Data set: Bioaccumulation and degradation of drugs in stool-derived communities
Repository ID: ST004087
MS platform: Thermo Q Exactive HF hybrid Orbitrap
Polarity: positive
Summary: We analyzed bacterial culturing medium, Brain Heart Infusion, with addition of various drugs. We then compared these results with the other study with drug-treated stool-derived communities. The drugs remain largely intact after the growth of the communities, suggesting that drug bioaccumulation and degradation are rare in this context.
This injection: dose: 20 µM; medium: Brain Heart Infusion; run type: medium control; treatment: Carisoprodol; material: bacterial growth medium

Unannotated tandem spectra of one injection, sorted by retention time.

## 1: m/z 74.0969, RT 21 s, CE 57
64.2116 [2] / 74.0969 [100]

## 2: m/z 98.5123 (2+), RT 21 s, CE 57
54.2382 [4] / 55.9350 [33] / 56.9428 [100] / 57.9354 [9] / 57.9433 [9]
72.9377 [86] / 81.1106 [5] / 87.0044 [19] / 90.9482 [25] / 104.9304 [6]
113.9641 [17] / 131.9748 [10]

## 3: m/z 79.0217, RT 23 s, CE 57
61.0112 [23] / 62.0190 [7] / 62.9905 [4] / 63.9983 [100] / 79.0217 [93]

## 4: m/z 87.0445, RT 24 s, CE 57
54.4546 [2] / 70.4600 [3] / 76.0516 [3] / 87.0445 [100]

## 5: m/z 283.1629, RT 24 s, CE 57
55.0547 [1] / 283.1628 [100]

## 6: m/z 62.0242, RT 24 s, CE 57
62.0242 [100]

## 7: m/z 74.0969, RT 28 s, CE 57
56.0501 [2] / 57.0341 [1] / 57.0705 [1] / 74.0969 [100]

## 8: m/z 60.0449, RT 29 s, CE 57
60.0450 [100] / 60.0814 [2]

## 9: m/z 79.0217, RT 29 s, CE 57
61.0112 [24] / 62.0191 [7] / 62.9905 [3] / 63.9983 [100] / 79.0217 [97]

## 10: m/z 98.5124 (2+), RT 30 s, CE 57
53.0392 [5] / 55.0547 [15] / 55.9351 [35] / 56.9428 [94] / 57.9354 [7]
70.0656 [24] / 72.9376 [100] / 73.9379 [8] / 79.2534 [5] / 87.0044 [14]
90.9481 [47] / 108.9587 [9] / 113.9638 [14] / 131.9746 [8] / 154.8654 [5]

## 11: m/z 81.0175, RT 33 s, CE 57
63.0070 [23] / 64.0148 [7] / 64.9863 [4] / 65.9941 [100] / 81.0175 [92]

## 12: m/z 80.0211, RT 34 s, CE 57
62.0107 [10] / 62.0146 [27] / 62.9905 [2] / 63.0185 [3] / 63.0224 [8]
63.9983 [65] / 64.9978 [43] / 65.0016 [53] / 80.0212 [22] / 80.0250 [100]

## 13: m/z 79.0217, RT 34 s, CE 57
61.0112 [24] / 62.0191 [7] / 62.9905 [4] / 63.9983 [100] / 79.0217 [95]

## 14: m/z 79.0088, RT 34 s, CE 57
61.0113 [24] / 62.0191 [7] / 62.9905 [4] / 63.9983 [100]

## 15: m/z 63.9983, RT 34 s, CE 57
53.6629 [1] / 56.9946 [1] / 59.9670 [8] / 63.9983 [100]

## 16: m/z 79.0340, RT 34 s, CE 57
61.0112 [23] / 62.0191 [7] / 62.9905 [4] / 63.9983 [100]

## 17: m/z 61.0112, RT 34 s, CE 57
52.9580 [1] / 61.0112 [100]

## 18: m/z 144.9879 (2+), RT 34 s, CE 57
61.0112 [11] / 62.0190 [100] / 62.9296 [66] / 70.9583 [20] / 72.9376 [18]
79.0217 [55] / 90.9481 [12] / 114.9864 [30] / 116.4801 [23] / 116.9095 [12]
121.9664 [100] / 123.9918 [70] / 134.9200 [42] / 150.9511 [22] / 152.9306 [26]
167.9537 [11] / 168.9617 [38] / 185.9644 [28]

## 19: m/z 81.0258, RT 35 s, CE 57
63.0070 [24] / 64.0148 [7] / 64.9863 [4] / 65.9941 [100]

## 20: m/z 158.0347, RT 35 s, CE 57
61.0112 [6] / 62.0145 [5] / 63.9983 [33] / 64.9976 [5] / 65.0016 [9]
79.0217 [100] / 80.0208 [18] / 80.0251 [69] / 94.0655 [4] / 95.0498 [5]
105.0448 [2] / 112.1122 [3] / 140.0530 [7]

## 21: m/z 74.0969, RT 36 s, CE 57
56.0503 [1] / 57.0705 [2] / 74.0969 [100]

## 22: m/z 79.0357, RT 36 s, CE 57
61.0112 [22] / 62.0190 [7] / 62.9905 [4] / 63.9983 [100]

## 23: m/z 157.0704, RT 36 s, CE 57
61.0112 [6] / 62.0190 [3] / 63.9983 [23] / 79.0217 [100]

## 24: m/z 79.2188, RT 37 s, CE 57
61.0112 [23] / 62.0191 [7] / 62.9905 [4] / 63.9983 [100]

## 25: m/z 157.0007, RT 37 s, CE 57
61.0113 [5] / 63.9983 [24] / 79.0217 [100]

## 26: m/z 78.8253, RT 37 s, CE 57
61.0112 [23] / 62.0191 [7] / 62.9905 [4] / 63.9983 [100]

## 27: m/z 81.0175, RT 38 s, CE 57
63.0071 [25] / 64.0149 [8] / 64.9863 [3] / 65.9941 [100] / 81.0175 [90]

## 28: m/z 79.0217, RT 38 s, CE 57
61.0113 [23] / 62.0191 [7] / 62.9905 [3] / 63.9983 [100] / 79.0217 [87]

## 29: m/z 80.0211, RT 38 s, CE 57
62.0107 [11] / 62.0146 [28] / 62.9905 [2] / 63.0185 [3] / 63.0224 [10]
63.9983 [69] / 64.9977 [46] / 65.0017 [56] / 80.0210 [27] / 80.0251 [100]

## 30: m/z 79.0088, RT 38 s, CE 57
61.0113 [23] / 62.0191 [7] / 62.9905 [4] / 63.9983 [100]

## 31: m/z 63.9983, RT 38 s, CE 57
57.8113 [2] / 59.9672 [6] / 63.9983 [100]

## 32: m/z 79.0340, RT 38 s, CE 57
61.0112 [23] / 62.0191 [7] / 62.9905 [4] / 63.9983 [100]

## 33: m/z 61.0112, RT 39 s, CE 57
59.9670 [4] / 61.0113 [100]

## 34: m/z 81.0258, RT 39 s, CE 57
63.0070 [23] / 64.0149 [7] / 64.9863 [4] / 65.9941 [100]

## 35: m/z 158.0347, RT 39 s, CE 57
53.0393 [3] / 61.0114 [5] / 62.0147 [5] / 63.9983 [28] / 64.9978 [6]
65.0018 [7] / 79.0217 [100] / 80.0209 [18] / 80.0252 [62] / 94.0655 [4]
95.0494 [9] / 98.0969 [4] / 105.0454 [3] / 107.0734 [2] / 112.1124 [4]
140.0528 [6] / 141.0009 [4]

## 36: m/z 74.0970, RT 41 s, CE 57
56.0500 [1] / 57.0341 [1] / 57.0706 [2] / 67.9764 [1] / 74.0970 [100]

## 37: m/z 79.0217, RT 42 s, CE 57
61.0112 [23] / 62.0191 [7] / 62.9905 [4] / 63.9983 [100] / 79.0217 [93]

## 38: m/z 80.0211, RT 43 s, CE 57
62.0106 [9] / 62.0146 [27] / 62.9906 [2] / 63.0185 [3] / 63.0224 [8]
63.9983 [65] / 64.9977 [40] / 65.0017 [53] / 80.0210 [25] / 80.0251 [100]

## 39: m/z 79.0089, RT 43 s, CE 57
61.0113 [24] / 62.0191 [7] / 62.9906 [4] / 63.9983 [100]

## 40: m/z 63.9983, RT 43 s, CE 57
50.2799 [2] / 59.9639 [2] / 59.9670 [7] / 63.9983 [100]

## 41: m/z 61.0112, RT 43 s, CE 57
53.9127 [1] / 61.0113 [100]

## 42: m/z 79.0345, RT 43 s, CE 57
61.0112 [24] / 62.0191 [7] / 62.9905 [3] / 63.9983 [100]

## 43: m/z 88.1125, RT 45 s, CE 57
70.0656 [10] / 71.0496 [20] / 88.1126 [100]

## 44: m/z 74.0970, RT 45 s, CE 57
56.0501 [2] / 57.0705 [2] / 74.0970 [100]

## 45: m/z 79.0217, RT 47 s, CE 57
61.0113 [22] / 62.0191 [7] / 62.9906 [4] / 63.9983 [100] / 79.0217 [92]

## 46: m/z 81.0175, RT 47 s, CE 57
63.0070 [26] / 64.0149 [8] / 64.9863 [3] / 65.9941 [99] / 81.0175 [100]

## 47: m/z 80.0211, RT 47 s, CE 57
62.0107 [16] / 62.0146 [44] / 62.9905 [3] / 63.0185 [5] / 63.0224 [13]
63.9983 [100] / 64.9977 [68] / 65.0017 [89] / 80.0210 [40]

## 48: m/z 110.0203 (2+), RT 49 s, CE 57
50.0638 [2] / 51.0236 [7] / 52.0300 [5] / 58.0706 [32] / 60.9715 [3]
67.0423 [6] / 75.4202 [3] / 75.8066 [3] / 80.0501 [3] / 82.0655 [8]
82.0707 [15] / 87.0045 [30] / 98.5130 [3] / 100.0809 [100] / 112.0399 [3]
113.9641 [12] / 131.9746 [8] / 188.1587 [3]

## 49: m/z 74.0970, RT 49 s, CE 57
56.0502 [2] / 57.0704 [1] / 61.0498 [1] / 74.0970 [100]

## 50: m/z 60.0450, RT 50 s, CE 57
60.0450 [100] / 60.0814 [2]

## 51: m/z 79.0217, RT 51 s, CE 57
61.0112 [22] / 62.0191 [8] / 62.9904 [4] / 63.9983 [100] / 79.0217 [94]

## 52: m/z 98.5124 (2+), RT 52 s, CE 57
51.1571 [7] / 55.9352 [21] / 56.0501 [100] / 56.9428 [51] / 57.0455 [10]
57.1630 [8] / 69.5073 [7] / 70.0657 [11] / 71.0612 [9] / 72.9376 [57]
82.0293 [13] / 87.0046 [13] / 90.9486 [21] / 113.9636 [10]

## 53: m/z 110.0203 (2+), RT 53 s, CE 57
65.0390 [7] / 72.9377 [16] / 79.5822 [7] / 80.3117 [7] / 82.0658 [10]
87.0044 [100] / 88.0986 [7] / 96.0097 [17] / 100.0808 [28] / 113.9642 [33]
118.4438 [8] / 131.9742 [18] / 167.7901 [7]

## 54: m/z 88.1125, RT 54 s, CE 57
51.9325 [2] / 70.0658 [6] / 74.0728 [2] / 88.1126 [100]

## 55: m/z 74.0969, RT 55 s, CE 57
56.0501 [1] / 57.0705 [2] / 58.0602 [1] / 74.0970 [100]

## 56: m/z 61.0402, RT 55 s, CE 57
61.0112 [5] / 61.0402 [100]

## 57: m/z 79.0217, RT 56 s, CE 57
61.0113 [24] / 62.0191 [7] / 62.9905 [4] / 63.9983 [100] / 79.0217 [97]

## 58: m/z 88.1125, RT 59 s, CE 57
60.0815 [2] / 70.0657 [4] / 88.1126 [100]

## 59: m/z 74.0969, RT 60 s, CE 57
56.0501 [2] / 57.0341 [1] / 57.0705 [2] / 74.0970 [100]

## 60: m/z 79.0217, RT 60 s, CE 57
61.0112 [23] / 62.0191 [7] / 62.9905 [4] / 63.9983 [100] / 79.0217 [94]
